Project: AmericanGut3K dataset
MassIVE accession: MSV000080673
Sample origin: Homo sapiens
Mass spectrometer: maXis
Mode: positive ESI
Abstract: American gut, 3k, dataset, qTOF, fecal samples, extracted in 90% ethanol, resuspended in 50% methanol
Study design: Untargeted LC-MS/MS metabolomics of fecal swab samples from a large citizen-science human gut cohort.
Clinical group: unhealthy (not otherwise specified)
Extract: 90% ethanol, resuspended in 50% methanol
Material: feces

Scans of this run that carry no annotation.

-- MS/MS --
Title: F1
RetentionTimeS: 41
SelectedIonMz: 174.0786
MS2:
[132.980, 17] [134.032, 34] [138.951, 31] [151.003, 36] [155.990, 29] [174.082, 100]

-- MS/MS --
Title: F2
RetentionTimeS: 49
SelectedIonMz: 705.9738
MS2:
[250.972, 8] [306.901, 8] [340.843, 9] [343.935, 7] [357.144, 12] [455.984, 8] [576.367, 10] [602.019, 18]
[622.032, 7] [644.009, 100] [657.985, 13] [686.980, 13] [703.997, 8] [705.982, 53]

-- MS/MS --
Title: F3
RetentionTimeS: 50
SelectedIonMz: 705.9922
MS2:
[86.099, 5] [265.747, 5] [292.923, 4] [414.965, 4] [435.975, 7] [465.809, 4] [471.950, 4] [517.993, 8]
[602.020, 18] [644.010, 100] [645.024, 4] [665.971, 4] [685.981, 11] [705.986, 35]

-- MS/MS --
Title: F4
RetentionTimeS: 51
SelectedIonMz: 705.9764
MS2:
[84.084, 7] [338.946, 7] [564.550, 8] [582.010, 11] [600.954, 7] [602.016, 15] [603.429, 7] [606.216, 9]
[622.026, 11] [643.837, 11] [644.014, 69] [645.016, 19] [685.961, 11] [705.979, 100]

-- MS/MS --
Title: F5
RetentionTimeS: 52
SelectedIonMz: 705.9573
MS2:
[88.112, 7] [227.951, 6] [263.943, 6] [331.086, 4] [435.979, 4] [455.978, 6] [495.937, 9] [498.008, 4]
[602.009, 10] [604.040, 4] [644.008, 100] [645.012, 17] [660.020, 5] [685.988, 6]

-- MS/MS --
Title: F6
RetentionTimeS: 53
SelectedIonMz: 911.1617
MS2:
[83.019, 8] [181.096, 9] [211.074, 7] [247.929, 11] [270.106, 10] [272.130, 61] [290.060, 12] [290.135, 100]
[291.069, 11] [291.138, 10] [292.970, 7] [755.998, 8] [774.754, 9] [873.794, 8]

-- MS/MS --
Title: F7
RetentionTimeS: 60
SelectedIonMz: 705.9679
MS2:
[84.078, 9] [87.098, 5] [122.991, 5] [303.119, 7] [358.950, 6] [371.973, 6] [392.990, 7] [497.994, 6]
[539.033, 5] [582.013, 9] [602.023, 20] [643.891, 5] [644.014, 100] [645.016, 19]

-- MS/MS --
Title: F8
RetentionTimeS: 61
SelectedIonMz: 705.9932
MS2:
[89.103, 10] [223.893, 9] [289.945, 10] [422.291, 10] [438.261, 14] [507.956, 10] [516.859, 8] [602.019, 24]
[643.952, 11] [644.007, 100] [645.008, 20] [685.977, 12] [703.990, 10] [705.983, 66]

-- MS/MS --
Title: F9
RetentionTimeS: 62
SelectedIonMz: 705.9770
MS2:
[247.937, 5] [290.926, 6] [478.976, 6] [509.961, 5] [582.007, 8] [601.740, 5] [602.035, 16] [617.961, 6]
[622.024, 5] [644.010, 100] [644.106, 5] [645.011, 10] [657.973, 7] [688.645, 6]

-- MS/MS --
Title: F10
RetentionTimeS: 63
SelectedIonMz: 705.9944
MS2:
[85.090, 13] [153.092, 11] [183.952, 11] [244.934, 10] [371.967, 10] [455.997, 10] [465.041, 11] [602.028, 66]
[643.922, 10] [644.006, 100] [645.025, 19] [657.959, 10] [683.984, 10] [705.984, 63]

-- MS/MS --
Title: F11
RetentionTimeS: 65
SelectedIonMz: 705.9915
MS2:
[270.848, 4] [289.962, 6] [341.039, 4] [371.966, 5] [518.004, 4] [582.016, 8] [602.021, 18] [603.028, 9]
[611.125, 4] [621.992, 4] [643.880, 6] [644.010, 100] [645.008, 18] [648.777, 4]

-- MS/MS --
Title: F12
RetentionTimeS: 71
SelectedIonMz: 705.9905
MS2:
[138.060, 6] [279.927, 6] [291.938, 6] [440.999, 9] [563.042, 7] [569.159, 7] [602.022, 19] [603.036, 9]
[612.732, 8] [644.010, 100] [645.015, 9] [646.673, 7] [685.978, 9] [705.982, 50]

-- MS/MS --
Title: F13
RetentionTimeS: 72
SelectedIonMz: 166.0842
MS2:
[84.959, 12] [118.938, 7] [120.079, 100] [121.084, 14] [124.082, 8] [136.951, 7] [166.085, 51]

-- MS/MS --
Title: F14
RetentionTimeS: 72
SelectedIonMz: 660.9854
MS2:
[83.023, 73] [159.039, 79] [337.199, 48] [451.793, 38] [509.177, 44] [575.813, 37] [581.158, 40] [622.022, 73]
[627.761, 35] [641.514, 58] [660.984, 100]

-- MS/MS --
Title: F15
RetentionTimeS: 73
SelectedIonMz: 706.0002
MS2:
[373.962, 8] [388.837, 5] [395.970, 5] [475.999, 5] [478.683, 7] [518.000, 5] [573.331, 7] [602.024, 17]
[644.010, 100] [644.897, 7] [645.002, 6] [646.013, 9] [658.977, 9] [685.986, 9]

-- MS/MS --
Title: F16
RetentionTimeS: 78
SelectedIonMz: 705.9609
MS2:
[165.963, 5] [315.950, 7] [331.922, 6] [411.834, 10] [564.721, 5] [588.284, 5] [602.021, 17] [603.032, 8]
[643.853, 5] [643.932, 7] [644.010, 100] [644.196, 7] [645.017, 22] [657.984, 8]

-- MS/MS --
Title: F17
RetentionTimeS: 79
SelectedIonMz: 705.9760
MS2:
[83.061, 7] [306.948, 5] [414.799, 5] [454.860, 6] [520.990, 5] [560.194, 5] [562.021, 6] [602.019, 27]
[622.915, 5] [623.933, 5] [644.012, 100] [645.012, 40] [677.193, 5] [705.982, 91]

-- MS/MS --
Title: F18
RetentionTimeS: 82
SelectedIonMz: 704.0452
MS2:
[80.946, 8] [84.078, 5] [206.967, 7] [254.928, 7] [462.851, 7] [575.888, 5] [582.003, 7] [601.998, 8]
[602.034, 11] [644.009, 100] [645.017, 26] [646.981, 8] [649.191, 5] [669.988, 6]

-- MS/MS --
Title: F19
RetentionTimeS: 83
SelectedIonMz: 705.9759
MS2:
[125.992, 4] [205.950, 4] [330.942, 4] [370.950, 3] [518.010, 5] [593.980, 4] [594.107, 5] [602.025, 4]
[603.015, 6] [604.033, 4] [643.306, 5] [644.008, 100] [645.010, 15] [705.980, 54]

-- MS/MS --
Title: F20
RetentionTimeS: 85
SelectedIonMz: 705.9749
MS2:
[240.925, 8] [267.948, 9] [285.005, 9] [393.966, 9] [405.924, 9] [417.000, 7] [441.998, 7] [570.940, 9]
[575.096, 11] [582.014, 9] [602.025, 13] [614.966, 9] [644.014, 100] [645.016, 18]

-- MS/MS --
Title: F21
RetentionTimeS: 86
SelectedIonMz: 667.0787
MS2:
[96.918, 7] [168.859, 9] [269.931, 8] [276.898, 8] [287.944, 26] [290.932, 8] [339.218, 8] [385.058, 7]
[477.977, 8] [541.000, 9] [621.904, 12] [622.027, 100] [623.036, 15] [624.030, 9]

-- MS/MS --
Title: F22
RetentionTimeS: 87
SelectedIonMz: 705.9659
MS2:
[86.095, 10] [125.028, 11] [147.957, 10] [243.938, 10] [295.955, 9] [373.965, 10] [483.258, 12] [518.023, 16]
[540.010, 23] [602.017, 24] [613.975, 11] [644.006, 100] [645.016, 16] [705.976, 66]

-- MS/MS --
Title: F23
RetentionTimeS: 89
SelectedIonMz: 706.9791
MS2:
[84.961, 19] [86.910, 8] [90.091, 6] [142.826, 6] [371.108, 6] [373.926, 6] [373.961, 6] [457.976, 7]
[602.021, 30] [608.390, 6] [644.013, 100] [645.028, 21] [677.994, 7] [686.018, 7]

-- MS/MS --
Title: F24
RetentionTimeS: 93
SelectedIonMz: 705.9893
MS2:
[371.973, 5] [473.917, 4] [492.914, 5] [518.006, 5] [555.781, 5] [566.812, 4] [582.012, 6] [602.026, 20]
[643.949, 4] [644.013, 100] [645.022, 15] [655.993, 4] [677.984, 4] [705.982, 48]

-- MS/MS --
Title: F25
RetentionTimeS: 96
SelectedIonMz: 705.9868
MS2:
[86.071, 8] [86.096, 9] [186.973, 9] [265.954, 7] [521.000, 8] [558.021, 10] [593.731, 8] [602.006, 32]
[621.990, 7] [638.972, 7] [644.007, 100] [644.073, 12] [645.006, 25] [646.029, 15]

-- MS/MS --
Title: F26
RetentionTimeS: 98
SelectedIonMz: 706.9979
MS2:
[90.072, 13] [209.967, 12] [308.065, 12] [467.846, 10] [518.107, 10] [520.700, 10] [557.280, 15] [582.010, 18]
[602.026, 34] [626.718, 11] [644.004, 100] [645.011, 40] [665.296, 13] [676.553, 12]

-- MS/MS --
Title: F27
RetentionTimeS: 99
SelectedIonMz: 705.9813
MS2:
[86.097, 8] [102.970, 13] [185.955, 7] [245.906, 7] [373.969, 10] [412.794, 7] [435.988, 9] [455.978, 6]
[518.006, 8] [562.003, 9] [602.031, 17] [644.009, 100] [703.988, 7] [705.985, 48]

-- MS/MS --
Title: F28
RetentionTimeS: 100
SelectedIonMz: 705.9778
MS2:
[198.071, 5] [224.055, 4] [228.915, 4] [368.977, 5] [416.136, 4] [539.992, 4] [602.014, 15] [603.005, 11]
[610.499, 6] [644.008, 100] [645.007, 14] [646.010, 6] [685.973, 4] [705.982, 47]

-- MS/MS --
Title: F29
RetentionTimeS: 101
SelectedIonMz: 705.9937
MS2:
[84.079, 8] [86.095, 5] [218.922, 6] [311.959, 5] [435.986, 10] [539.955, 7] [581.962, 6] [602.031, 18]
[628.599, 6] [644.011, 100] [645.000, 10] [646.018, 10] [681.906, 6] [703.279, 5]

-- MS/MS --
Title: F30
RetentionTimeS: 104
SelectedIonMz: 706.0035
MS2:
[446.454, 8] [466.848, 7] [536.925, 7] [582.020, 10] [602.015, 16] [604.993, 8] [610.947, 10] [620.441, 7]
[622.027, 11] [643.948, 9] [644.006, 100] [645.021, 26] [649.120, 8] [691.279, 7]

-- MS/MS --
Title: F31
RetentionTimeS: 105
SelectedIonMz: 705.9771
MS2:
[89.099, 5] [244.922, 5] [519.994, 8] [582.005, 9] [602.023, 28] [603.017, 8] [610.147, 5] [618.955, 5]
[644.008, 100] [645.024, 22] [646.013, 7] [652.738, 5] [685.968, 6] [705.979, 36]

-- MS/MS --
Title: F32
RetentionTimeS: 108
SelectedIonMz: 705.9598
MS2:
[84.959, 9] [230.930, 8] [247.929, 8] [345.908, 9] [457.976, 8] [499.712, 8] [518.026, 7] [538.012, 9]
[582.012, 19] [602.031, 20] [644.010, 100] [645.013, 13] [659.954, 9] [697.328, 10]

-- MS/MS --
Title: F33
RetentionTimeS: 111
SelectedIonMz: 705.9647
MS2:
[86.095, 16] [266.992, 23] [267.937, 12] [290.934, 14] [373.968, 16] [477.973, 17] [493.925, 16] [602.021, 59]
[602.061, 31] [603.023, 29] [621.995, 23] [644.005, 100] [644.071, 16] [645.012, 24]

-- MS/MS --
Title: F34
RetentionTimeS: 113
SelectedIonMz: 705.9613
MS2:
[86.094, 20] [86.908, 10] [126.999, 12] [420.863, 12] [435.338, 11] [475.985, 11] [549.791, 10] [574.390, 10]
[579.991, 11] [602.022, 42] [603.013, 12] [638.977, 11] [644.017, 100] [645.010, 15]

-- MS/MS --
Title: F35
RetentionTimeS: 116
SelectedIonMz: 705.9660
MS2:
[83.019, 9] [241.943, 9] [352.941, 7] [373.964, 7] [424.871, 8] [429.927, 6] [477.989, 6] [517.974, 10]
[559.771, 7] [598.973, 9] [602.018, 26] [639.977, 6] [644.009, 100] [645.018, 16]

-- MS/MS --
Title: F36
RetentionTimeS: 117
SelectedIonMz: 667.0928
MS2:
[207.978, 7] [212.923, 7] [227.986, 5] [265.943, 6] [325.195, 6] [393.973, 13] [478.005, 6] [540.005, 10]
[540.998, 6] [553.357, 5] [562.982, 5] [622.027, 100] [623.032, 16] [634.730, 6]

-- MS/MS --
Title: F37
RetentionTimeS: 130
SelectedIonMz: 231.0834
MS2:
[139.004, 5] [165.005, 6] [175.040, 5] [176.021, 6] [187.003, 5] [187.031, 5] [203.023, 16] [212.203, 5]
[213.921, 9] [215.090, 6] [221.034, 10] [231.086, 100]

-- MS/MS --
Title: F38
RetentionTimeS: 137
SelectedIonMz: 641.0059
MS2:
[153.079, 46] [183.011, 25] [208.968, 24] [261.029, 41] [296.931, 32] [323.943, 35] [436.917, 27] [528.997, 27]
[529.143, 45] [562.021, 33] [602.015, 100] [603.027, 44] [639.099, 25] [641.008, 72]

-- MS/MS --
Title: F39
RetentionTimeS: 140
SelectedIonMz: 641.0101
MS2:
[133.065, 27] [180.999, 26] [192.138, 40] [235.240, 31] [325.018, 25] [330.113, 38] [355.115, 27] [357.023, 26]
[360.829, 32] [380.389, 31] [391.987, 26] [582.024, 40] [602.029, 100] [619.982, 35]

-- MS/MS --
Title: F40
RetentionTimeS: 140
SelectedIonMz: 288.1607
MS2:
[115.053, 11] [139.005, 9] [156.991, 9] [165.071, 10] [185.059, 12] [185.095, 14] [193.985, 8] [231.092, 9]
[263.988, 9] [266.082, 9] [268.295, 11] [271.123, 12] [281.921, 11] [288.161, 100]

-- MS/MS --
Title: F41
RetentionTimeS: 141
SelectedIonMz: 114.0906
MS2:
[90.948, 17] [114.091, 100]

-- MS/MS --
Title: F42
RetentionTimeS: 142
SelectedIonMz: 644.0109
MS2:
[134.074, 6] [265.940, 8] [277.029, 5] [314.949, 6] [365.961, 6] [455.209, 5] [492.981, 7] [542.179, 5]
[583.038, 6] [602.037, 10] [637.344, 5] [641.010, 16] [641.504, 17] [644.015, 100]

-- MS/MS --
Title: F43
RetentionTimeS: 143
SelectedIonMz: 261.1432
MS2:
[130.051, 42] [192.913, 36] [195.991, 33] [198.113, 57] [210.041, 22] [235.029, 46] [243.799, 26] [244.116, 100]
[259.118, 25]

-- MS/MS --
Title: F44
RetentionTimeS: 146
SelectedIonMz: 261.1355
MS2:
[86.096, 11] [130.048, 7] [130.975, 3] [132.101, 3] [133.928, 3] [139.040, 4] [142.047, 3] [155.969, 3]
[175.103, 6] [181.085, 2] [183.133, 3] [244.116, 7] [259.125, 3] [261.133, 100]

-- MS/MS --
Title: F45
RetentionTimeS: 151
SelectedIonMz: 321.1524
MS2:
[91.057, 1] [124.047, 1] [128.007, 2] [148.078, 2] [182.024, 2] [182.081, 2] [222.040, 1] [239.028, 2]
[243.113, 1] [294.211, 1] [303.142, 51] [304.147, 7] [319.135, 2] [321.152, 100]

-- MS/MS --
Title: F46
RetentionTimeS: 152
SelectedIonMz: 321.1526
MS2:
[85.073, 2] [124.072, 2] [157.014, 2] [164.070, 8] [173.050, 2] [220.065, 3] [243.038, 2] [247.042, 2]
[257.115, 2] [277.095, 3] [303.142, 40] [305.148, 3] [319.136, 3] [321.151, 100]

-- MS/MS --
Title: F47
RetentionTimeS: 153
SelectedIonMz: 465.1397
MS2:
[161.080, 9] [186.153, 10] [191.028, 8] [225.043, 8] [243.124, 11] [265.103, 9] [283.121, 13] [288.868, 11]
[311.103, 8] [324.041, 9] [331.170, 12] [343.811, 9] [367.193, 10] [465.141, 100]

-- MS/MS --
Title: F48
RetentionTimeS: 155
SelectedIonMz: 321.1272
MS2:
[207.059, 3] [261.139, 4] [275.111, 2] [303.138, 4] [304.263, 2] [319.136, 100] [321.128, 40]

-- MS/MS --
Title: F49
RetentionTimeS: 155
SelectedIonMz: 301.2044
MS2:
[89.059, 20] [133.085, 19] [134.088, 2] [177.111, 12] [239.148, 2] [283.175, 100] [284.179, 14] [285.178, 2]

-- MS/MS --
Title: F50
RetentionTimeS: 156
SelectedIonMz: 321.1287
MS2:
[261.129, 7] [319.136, 100] [321.130, 18]

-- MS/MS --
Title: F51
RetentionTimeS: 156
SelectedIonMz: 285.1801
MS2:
[89.039, 4] [89.059, 100] [90.063, 21] [107.069, 3] [108.072, 5] [133.085, 58] [134.090, 14] [135.091, 6]
[177.111, 23] [178.116, 9] [195.121, 6] [239.151, 6] [283.174, 36] [285.180, 8]

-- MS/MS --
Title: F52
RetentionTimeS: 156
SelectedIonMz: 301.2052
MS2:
[89.059, 25] [133.085, 29] [134.087, 2] [177.112, 17] [283.175, 100] [284.178, 15] [285.177, 2]

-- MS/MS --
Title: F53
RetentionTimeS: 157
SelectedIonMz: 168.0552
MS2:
[84.960, 23] [89.059, 6] [100.017, 6] [124.087, 7] [125.962, 4] [144.954, 4] [146.041, 6] [148.056, 8]
[151.098, 6] [152.071, 4] [153.048, 7] [155.047, 7] [168.055, 100]

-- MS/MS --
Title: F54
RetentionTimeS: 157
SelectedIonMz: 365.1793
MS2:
[83.086, 6] [163.028, 10] [197.081, 7] [212.080, 7] [251.075, 18] [253.977, 8] [293.089, 9] [320.057, 8]
[321.122, 20] [347.166, 40] [348.183, 10] [349.170, 7] [363.155, 10] [365.183, 100]

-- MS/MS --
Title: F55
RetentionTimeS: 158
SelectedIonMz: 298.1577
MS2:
[87.039, 6] [89.058, 44] [103.037, 17] [133.085, 35] [147.062, 15] [148.072, 5] [168.105, 5] [177.119, 6]
[195.124, 5] [223.088, 5] [251.148, 10] [281.101, 5] [283.140, 7] [283.173, 100]

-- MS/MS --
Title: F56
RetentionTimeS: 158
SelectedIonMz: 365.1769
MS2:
[196.975, 8] [208.110, 11] [251.076, 8] [252.127, 10] [277.096, 14] [278.102, 10] [334.862, 10] [339.041, 9]
[341.243, 14] [346.121, 8] [347.166, 64] [358.016, 11] [363.165, 12] [365.178, 100]

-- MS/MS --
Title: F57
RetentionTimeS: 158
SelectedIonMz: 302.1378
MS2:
[89.058, 36] [133.084, 33] [136.074, 15] [137.081, 17] [168.049, 42] [199.076, 12] [227.103, 16] [242.116, 13]
[270.124, 13] [283.172, 100] [284.130, 42] [284.176, 19] [285.132, 19] [302.136, 86]

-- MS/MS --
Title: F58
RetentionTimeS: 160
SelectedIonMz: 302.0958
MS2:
[89.058, 6] [136.077, 20] [154.081, 12] [168.045, 26] [170.044, 9] [187.079, 13] [227.094, 13] [227.888, 7]
[268.109, 8] [269.117, 6] [283.180, 8] [284.123, 26] [284.172, 10] [302.094, 100]

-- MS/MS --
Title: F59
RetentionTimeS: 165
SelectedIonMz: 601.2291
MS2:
[108.139, 5] [200.066, 9] [217.092, 11] [242.090, 8] [259.107, 16] [283.110, 12] [301.117, 100] [302.120, 20]
[317.077, 4] [319.129, 6] [381.069, 5] [388.952, 4] [546.937, 4] [571.915, 5]

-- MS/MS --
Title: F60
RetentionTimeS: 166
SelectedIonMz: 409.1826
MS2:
[103.122, 2] [133.970, 2] [145.052, 1] [164.070, 1] [203.086, 2] [265.054, 2] [301.098, 1] [305.169, 1]
[309.194, 2] [349.188, 2] [363.163, 3] [364.093, 2] [407.188, 40] [409.184, 100]

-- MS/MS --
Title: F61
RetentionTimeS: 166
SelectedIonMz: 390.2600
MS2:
[89.059, 40] [133.085, 37] [134.089, 3] [177.112, 19] [221.138, 5] [283.174, 3] [327.200, 4] [371.227, 100]
[372.231, 23] [373.232, 4] [388.253, 14]

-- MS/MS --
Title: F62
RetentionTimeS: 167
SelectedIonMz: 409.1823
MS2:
[349.182, 8] [350.192, 3] [407.120, 2] [407.189, 100] [409.183, 42]

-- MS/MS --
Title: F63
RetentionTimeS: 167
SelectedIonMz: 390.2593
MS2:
[89.059, 38] [133.085, 41] [134.089, 2] [177.111, 22] [178.114, 2] [221.138, 4] [283.173, 3] [327.201, 5]
[371.228, 100] [372.229, 23] [373.233, 5] [388.254, 16]

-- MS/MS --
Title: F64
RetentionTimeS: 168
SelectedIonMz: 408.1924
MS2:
[349.182, 47] [350.187, 6] [408.192, 100]

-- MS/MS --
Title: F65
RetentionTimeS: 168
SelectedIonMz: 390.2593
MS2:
[87.043, 3] [89.059, 33] [107.072, 2] [133.086, 33] [134.087, 3] [177.111, 20] [178.114, 3] [221.138, 3]
[283.172, 3] [327.201, 4] [371.227, 100] [372.231, 27] [373.233, 5] [388.255, 16]

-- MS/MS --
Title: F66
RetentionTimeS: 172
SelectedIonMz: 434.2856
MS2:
[89.059, 36] [133.086, 37] [134.090, 3] [177.112, 20] [221.138, 6] [265.165, 3] [327.203, 3] [371.227, 3]
[415.253, 100] [416.257, 20] [417.259, 6] [432.280, 33]

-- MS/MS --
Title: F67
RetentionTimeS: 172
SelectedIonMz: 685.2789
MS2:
[89.059, 23] [90.064, 2] [133.086, 23] [156.011, 13] [177.111, 11] [221.137, 3] [271.031, 12] [327.200, 2]
[371.228, 2] [415.254, 100] [416.258, 22] [417.258, 4]

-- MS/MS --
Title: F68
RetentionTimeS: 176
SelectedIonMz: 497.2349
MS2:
[169.103, 1] [178.083, 1] [204.982, 1] [238.038, 1] [259.011, 1] [272.039, 1] [288.160, 1] [367.167, 1]
[454.020, 1] [477.072, 2] [478.061, 1] [495.200, 2] [495.242, 23] [497.237, 100]

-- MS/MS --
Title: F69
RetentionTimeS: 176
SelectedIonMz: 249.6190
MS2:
[139.049, 7] [145.018, 12] [148.051, 5] [161.065, 25] [163.026, 22] [181.039, 5] [183.080, 21] [189.044, 17]
[196.085, 15] [205.091, 39] [207.053, 31] [227.104, 100] [228.106, 6] [233.067, 28]

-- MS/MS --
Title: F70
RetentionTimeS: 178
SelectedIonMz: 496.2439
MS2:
[437.236, 52] [438.238, 8] [496.244, 100]

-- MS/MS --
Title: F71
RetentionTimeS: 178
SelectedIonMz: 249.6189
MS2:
[107.087, 19] [145.014, 23] [161.066, 22] [163.028, 72] [174.074, 35] [183.080, 30] [189.043, 42] [196.089, 23]
[197.009, 22] [205.087, 48] [207.054, 75] [225.066, 22] [227.104, 100] [233.069, 65]

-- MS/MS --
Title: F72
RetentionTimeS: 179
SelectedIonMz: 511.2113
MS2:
[451.209, 14] [452.215, 4] [509.221, 100] [511.216, 23]

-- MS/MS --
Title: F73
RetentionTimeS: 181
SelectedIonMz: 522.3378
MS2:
[87.043, 4] [89.059, 47] [90.063, 3] [133.086, 48] [134.090, 3] [177.111, 22] [221.138, 7] [265.165, 4]
[459.284, 3] [503.307, 100] [504.309, 21] [505.312, 5] [520.333, 90] [522.337, 4]

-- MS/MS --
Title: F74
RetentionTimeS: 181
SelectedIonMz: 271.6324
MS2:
[145.014, 7] [161.068, 20] [163.026, 17] [174.075, 14] [181.041, 7] [183.078, 27] [189.042, 28] [196.085, 13]
[205.092, 16] [207.053, 49] [227.104, 29] [233.071, 24] [249.119, 100] [251.078, 29]

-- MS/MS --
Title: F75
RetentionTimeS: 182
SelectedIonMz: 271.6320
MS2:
[139.052, 11] [145.018, 18] [161.065, 37] [163.028, 10] [181.035, 14] [183.080, 31] [189.041, 11] [196.088, 14]
[205.093, 22] [207.056, 28] [227.105, 44] [233.067, 33] [249.119, 100] [251.081, 58]

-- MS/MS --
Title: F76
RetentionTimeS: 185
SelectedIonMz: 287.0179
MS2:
[89.058, 8] [92.049, 42] [93.052, 6] [108.044, 32] [109.046, 7] [110.112, 6] [130.015, 10] [132.013, 8]
[156.011, 100] [157.010, 14] [158.006, 10] [219.046, 6] [285.018, 13] [287.017, 47]

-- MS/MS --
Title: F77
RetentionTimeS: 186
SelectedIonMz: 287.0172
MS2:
[89.058, 3] [92.049, 15] [108.044, 36] [109.040, 3] [110.062, 4] [130.015, 6] [132.010, 2] [144.076, 5]
[156.011, 100] [157.013, 24] [158.009, 14] [221.040, 2] [285.019, 14] [287.017, 29]

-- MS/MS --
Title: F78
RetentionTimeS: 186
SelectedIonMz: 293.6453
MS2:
[145.018, 25] [161.064, 41] [163.026, 31] [181.037, 21] [189.042, 19] [196.086, 22] [207.053, 35] [218.100, 26]
[233.069, 27] [249.117, 20] [251.082, 28] [252.081, 20] [271.130, 100] [277.094, 31]

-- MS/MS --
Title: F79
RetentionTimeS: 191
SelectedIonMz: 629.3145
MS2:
[273.112, 1] [287.146, 1] [288.170, 1] [311.111, 1] [315.160, 1] [316.159, 1] [339.329, 1] [381.120, 1]
[440.447, 2] [507.834, 1] [526.296, 2] [595.208, 1] [627.320, 21] [629.312, 100]

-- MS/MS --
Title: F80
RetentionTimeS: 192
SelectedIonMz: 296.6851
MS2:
[80.052, 8] [89.059, 88] [102.068, 16] [107.071, 4] [124.079, 10] [131.070, 5] [133.085, 100] [134.086, 9]
[155.101, 19] [177.111, 11] [199.127, 5] [221.140, 9] [289.158, 5] [295.151, 6]

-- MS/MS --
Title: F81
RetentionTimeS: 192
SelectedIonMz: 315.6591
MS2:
[89.060, 14] [144.077, 14] [166.087, 13] [174.073, 13] [177.113, 10] [188.111, 12] [189.042, 10] [207.054, 29]
[218.099, 11] [233.070, 28] [251.080, 13] [277.099, 10] [293.145, 30] [315.657, 100]

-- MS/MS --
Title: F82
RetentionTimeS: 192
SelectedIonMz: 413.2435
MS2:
[87.048, 6] [133.087, 7] [214.085, 9] [238.087, 9] [256.103, 12] [257.101, 7] [308.167, 12] [323.119, 6]
[350.175, 8] [351.188, 10] [393.213, 7] [395.226, 32] [396.242, 10] [413.243, 100]

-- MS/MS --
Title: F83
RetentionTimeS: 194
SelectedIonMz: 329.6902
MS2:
[87.041, 5] [89.059, 100] [90.064, 7] [133.085, 39] [134.088, 10] [144.077, 78] [166.089, 67] [173.075, 6]
[177.111, 35] [188.105, 33] [210.113, 16] [221.140, 8] [232.127, 6] [283.173, 8]

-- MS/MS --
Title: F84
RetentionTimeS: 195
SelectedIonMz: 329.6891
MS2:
[89.059, 100] [90.063, 6] [91.062, 4] [133.085, 56] [144.078, 60] [145.080, 7] [166.089, 64] [175.100, 9]
[177.111, 29] [188.102, 44] [210.117, 10] [219.130, 5] [221.137, 9] [235.093, 5]

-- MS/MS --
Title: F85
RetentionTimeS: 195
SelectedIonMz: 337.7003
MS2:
[89.059, 100] [133.085, 67] [144.077, 51] [166.091, 27] [177.112, 22] [188.103, 44] [196.090, 24] [210.117, 25]
[233.071, 20] [240.114, 20] [277.093, 23] [315.156, 32] [329.195, 28] [329.690, 20]

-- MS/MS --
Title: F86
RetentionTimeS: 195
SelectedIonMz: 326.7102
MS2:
[80.052, 14] [89.058, 100] [102.072, 12] [124.085, 18] [133.085, 73] [144.076, 13] [155.100, 21] [164.069, 28]
[166.090, 26] [177.113, 55] [182.080, 35] [188.105, 13] [221.140, 21] [318.197, 17]

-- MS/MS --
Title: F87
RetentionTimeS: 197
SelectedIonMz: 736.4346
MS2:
[133.089, 18] [155.072, 22] [189.118, 13] [201.041, 14] [217.109, 15] [261.129, 20] [331.217, 14] [417.189, 15]
[482.106, 13] [493.066, 17] [699.987, 15] [719.409, 19] [720.389, 15] [736.425, 100]

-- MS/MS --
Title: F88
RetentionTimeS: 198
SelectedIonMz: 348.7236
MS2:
[80.054, 10] [89.059, 92] [102.069, 12] [124.078, 11] [133.086, 100] [144.078, 14] [155.099, 27] [177.111, 49]
[188.106, 10] [199.123, 18] [221.138, 24] [265.168, 12] [340.213, 17] [347.168, 10]

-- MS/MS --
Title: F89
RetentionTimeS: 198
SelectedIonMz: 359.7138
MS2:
[89.059, 100] [133.086, 66] [134.087, 11] [144.076, 51] [166.090, 86] [177.113, 35] [188.103, 72] [207.053, 12]
[210.115, 43] [221.139, 15] [232.128, 35] [340.713, 12] [351.202, 74] [351.705, 19]

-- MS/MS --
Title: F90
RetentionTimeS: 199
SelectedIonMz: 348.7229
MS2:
[89.059, 100] [102.068, 21] [111.073, 8] [124.081, 13] [133.086, 88] [144.077, 11] [146.092, 7] [155.099, 22]
[166.089, 22] [177.112, 46] [188.102, 10] [199.126, 19] [221.137, 8] [265.163, 8]

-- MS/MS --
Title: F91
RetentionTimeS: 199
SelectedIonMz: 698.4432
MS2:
[87.044, 2] [89.059, 22] [133.085, 21] [134.091, 2] [177.112, 12] [221.135, 2] [679.411, 30] [680.410, 7]
[681.416, 3] [696.438, 100] [698.445, 9]
